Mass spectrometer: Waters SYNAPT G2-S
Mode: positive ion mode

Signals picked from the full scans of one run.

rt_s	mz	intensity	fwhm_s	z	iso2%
594	685.898	3.0e3	7	2	-
594	663.887	2.7e3	5	2	-
594	696.365	2.3e3	4	2	-
594	693.887	2.0e3	4	2	-
594	661.410	1.9e3	5	2	-
594	671.874	1.7e3	5	2	-
594	674.350	1.6e3	5	2	-
594	683.925	1.6e3	5	-	-
594	688.376	1.3e3	5	2	-
594	530.402	1.2e3	5	-	-
594	666.364	1.1e3	5	2	-
594	704.351	9.2e2	4	2	-
594	291.231	8.8e2	12	-	-
594	682.339	7.5e2	5	-	-
594	702.535	7.4e2	13	-	-
594	675.418	5.6e2	7	-	-
594	699.907	5.0e2	9	-	-
594	247.205	4.8e2	6	-	-
594	678.395	3.6e2	23	-	-
594	579.356	3.5e2	7	-	-
595	441.320	3.1e3	5	1	-
595	458.347	2.9e3	5	1	-
595	435.250	2.7e3	5	-	-
595	331.224	2.2e3	5	-	-
595	641.872	2.0e3	5	2	-
595	652.337	1.6e3	5	2	-
595	221.154	1.4e3	3	-	-
595	649.860	1.4e3	5	2	-
595	658.508	1.2e3	11	1	-
595	639.898	1.1e3	5	-	-
595	663.462	1.1e3	11	1	-
595	679.440	1.1e3	16	-	-
595	397.295	1.1e3	5	-	-
595	644.350	1.0e3	8	2	-
595	486.376	9.7e2	4	-	-
595	479.186	9.3e2	149	1	-
595	271.153	6.8e2	4	-	-
595	660.325	6.7e2	4	-	-
595	315.180	6.5e2	4	-	-
595	653.904	4.3e2	12	-	-
